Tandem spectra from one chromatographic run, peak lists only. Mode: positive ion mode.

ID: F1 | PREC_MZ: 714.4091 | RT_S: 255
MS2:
133.0866:2.7
144.0778:1.4
166.0915:1.7
177.1137:1.6
188.1043:2.1
210.1178:1.7
711.3895:2.9
711.9185:4.4
712.4229:2.2
714.4002:100.0

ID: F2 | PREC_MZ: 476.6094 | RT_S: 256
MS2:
89.0598:74.9
133.0867:100.0
137.0633:13.8
144.0775:66.0
166.0910:51.3
177.1125:56.0
188.1038:34.0
210.1174:19.7
221.1395:22.0
232.1308:15.2

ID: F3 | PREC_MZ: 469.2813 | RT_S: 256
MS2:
80.0548:11.0
89.0601:74.6
102.0680:24.4
124.0812:24.6
133.0863:100.0
144.0777:35.5
146.0945:13.8
166.0902:21.3
177.1124:47.6
221.1397:10.1

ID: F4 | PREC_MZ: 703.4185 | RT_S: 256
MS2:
89.0602:48.5
133.0869:100.0
144.0776:62.0
166.0907:67.9
177.1127:47.3
188.1038:53.0
210.1169:40.3
221.1402:32.5
232.1301:39.9
254.1425:16.8

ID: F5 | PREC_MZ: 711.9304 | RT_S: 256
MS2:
89.0598:46.5
124.0811:16.0
133.0866:100.0
155.0991:29.8
166.0914:14.0
177.1127:81.7
188.1038:17.3
210.1181:13.1
221.1390:24.9
711.9202:18.6

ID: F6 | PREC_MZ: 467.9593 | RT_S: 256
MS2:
73.0291:13.7
80.0547:16.4
89.0600:100.0
102.0687:24.4
124.0814:29.1
133.0868:93.8
144.0779:34.5
146.0943:13.8
177.1127:53.7
221.1384:17.6

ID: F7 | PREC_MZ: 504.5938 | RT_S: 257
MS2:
111.0428:10.9
144.0778:10.4
195.0613:11.5
277.0977:14.6
481.9201:10.3
483.9299:100.0
484.2666:67.0
489.2520:57.0
489.5859:32.1
489.9202:12.5

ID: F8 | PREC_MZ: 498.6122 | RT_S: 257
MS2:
89.0603:1.5
133.0867:2.5
144.0777:1.9
166.0910:1.4
177.1128:1.4
496.6005:32.0
496.9353:24.0
498.6065:100.0

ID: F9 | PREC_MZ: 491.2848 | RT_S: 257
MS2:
89.0602:69.6
133.0866:100.0
137.0639:15.8
144.0773:81.3
166.0907:69.9
177.1130:69.4
188.1038:44.3
210.1173:22.9
221.1390:30.0
232.1297:17.6

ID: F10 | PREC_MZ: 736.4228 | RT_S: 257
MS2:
89.0600:1.6
133.0860:3.0
166.0904:1.6
177.1133:2.0
188.1044:1.8
210.1172:1.7
733.4073:2.1
733.9320:5.3
734.4340:4.1
736.4134:100.0

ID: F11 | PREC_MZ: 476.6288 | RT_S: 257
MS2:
73.0290:15.8
80.0549:21.7
87.0441:9.1
89.0603:59.1
102.0680:39.9
124.0810:37.5
133.0866:100.0
146.0942:14.5
155.0998:13.7
177.1123:34.0

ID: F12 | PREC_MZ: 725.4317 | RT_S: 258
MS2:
89.0600:45.8
133.0866:100.0
144.0771:57.1
166.0904:49.7
177.1123:71.7
188.1038:68.9
210.1179:44.7
221.1397:26.8
232.1294:36.2
254.1435:30.7

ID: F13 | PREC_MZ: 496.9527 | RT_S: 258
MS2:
89.0602:70.1
102.0682:23.6
124.0813:20.0
133.0865:100.0
144.0779:55.9
166.0905:37.3
177.1128:63.7
188.1034:23.7
221.1398:21.6
265.1653:12.1

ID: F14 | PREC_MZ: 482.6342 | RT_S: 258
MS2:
80.0548:17.6
89.0606:65.1
102.0682:25.6
124.0815:32.5
133.0865:100.0
144.0777:28.1
146.0941:13.4
166.0905:16.7
177.1134:48.3
221.1389:13.0

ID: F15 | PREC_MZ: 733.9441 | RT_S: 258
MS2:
89.0599:35.8
102.0680:9.8
131.0706:9.3
133.0866:100.0
146.0947:11.4
155.0999:21.4
177.1128:56.7
199.1266:19.6
221.1388:23.8
265.1658:12.0

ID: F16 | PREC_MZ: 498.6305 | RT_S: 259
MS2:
89.0602:75.1
102.0682:26.1
124.0814:29.6
133.0865:100.0
144.0776:43.0
166.0906:27.1
177.1130:59.7
221.1393:17.3
496.6010:21.7
496.9350:15.8

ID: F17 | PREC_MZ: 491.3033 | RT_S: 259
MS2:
73.0288:14.7
80.0550:24.3
87.0447:10.4
89.0604:69.8
102.0682:37.4
124.0814:39.6
133.0865:100.0
146.0942:15.9
155.1001:14.5
177.1130:33.3

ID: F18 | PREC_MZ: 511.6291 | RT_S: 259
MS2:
89.0602:60.7
124.0805:15.9
133.0868:100.0
144.0780:55.5
166.0906:55.5
177.1130:55.0
188.1043:44.7
210.1174:26.6
221.1394:20.1
232.1301:20.2

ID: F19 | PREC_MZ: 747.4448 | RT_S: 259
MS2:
89.0602:47.7
133.0866:100.0
144.0778:33.4
166.0907:48.8
177.1125:41.4
188.1042:47.0
210.1177:45.3
221.1401:23.9
232.1306:33.3
254.1431:28.8

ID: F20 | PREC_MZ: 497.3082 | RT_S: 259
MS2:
89.0603:68.3
102.0681:26.7
124.0808:29.2
133.0866:100.0
144.0776:35.3
146.0947:12.4
166.0907:25.4
177.1126:50.3
221.1405:14.6
437.2373:9.8

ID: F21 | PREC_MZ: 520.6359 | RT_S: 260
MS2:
89.0602:80.5
133.0866:100.0
144.0775:87.6
166.0908:69.5
177.1125:61.7
188.1042:53.5
210.1169:30.6
221.1395:23.3
232.1301:26.0
254.1438:16.2

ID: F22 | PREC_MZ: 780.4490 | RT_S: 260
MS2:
133.0864:3.2
166.0912:1.6
177.1134:2.1
188.1051:1.7
232.1300:1.4
769.4478:1.7
777.4318:3.0
777.9620:8.0
778.4615:5.7
780.4405:100.0

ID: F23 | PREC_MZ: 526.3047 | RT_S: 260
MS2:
89.0604:70.3
133.0865:100.0
144.0779:87.3
166.0904:64.6
177.1131:73.2
188.1042:43.8
210.1181:33.2
221.1375:22.3
232.1303:32.9
254.1433:21.8

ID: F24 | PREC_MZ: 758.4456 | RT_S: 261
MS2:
87.0446:12.3
89.0604:32.6
133.0868:100.0
146.0943:14.3
155.0998:17.2
177.1132:80.4
199.1264:20.6
221.1404:29.6
243.1522:14.6
265.1649:16.9

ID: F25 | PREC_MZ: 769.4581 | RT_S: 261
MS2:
89.0603:45.4
133.0865:100.0
144.0770:26.7
166.0913:42.5
177.1127:43.6
188.1039:46.0
210.1176:36.5
232.1299:40.5
254.1446:23.4
276.1568:21.4

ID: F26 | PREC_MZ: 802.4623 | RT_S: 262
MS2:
89.0607:2.1
133.0862:2.8
166.0916:2.1
177.1131:2.4
232.1293:1.8
791.4648:1.4
799.4457:1.8
799.9724:8.7
800.4742:7.7
802.4531:100.0

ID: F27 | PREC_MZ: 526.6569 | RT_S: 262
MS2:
89.0602:68.2
102.0681:26.1
124.0815:30.6
133.0866:100.0
144.0772:43.7
146.0942:13.5
166.0905:27.1
177.1129:53.3
188.1039:15.9
221.1391:16.6

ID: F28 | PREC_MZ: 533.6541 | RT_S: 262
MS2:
89.0603:61.9
102.0685:17.6
133.0867:100.0
144.0774:51.1
166.0908:52.6
177.1127:62.8
188.1040:40.9
210.1172:25.9
221.1389:19.7
232.1303:18.6

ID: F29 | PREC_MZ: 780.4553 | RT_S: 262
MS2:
89.0601:35.3
124.0814:16.1
133.0866:100.0
155.1009:18.1
177.1126:79.3
199.1256:25.1
219.1223:11.7
221.1387:38.7
243.1539:15.0
265.1641:26.1

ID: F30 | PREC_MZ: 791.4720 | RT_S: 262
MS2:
89.0603:36.7
133.0859:100.0
144.0774:27.8
166.0905:57.8
177.1137:52.7
188.1043:45.6
210.1173:40.2
221.1382:20.9
232.1309:35.0
254.1441:27.0

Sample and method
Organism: Homo sapiens
Instrument: maXis
Preparation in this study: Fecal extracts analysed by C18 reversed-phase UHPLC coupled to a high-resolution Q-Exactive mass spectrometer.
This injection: clinical group: Crohn's disease; material: feces
Study: IBD Severity Part 2 Human Samples
Keywords: Human, IBD, Fecal, Serum
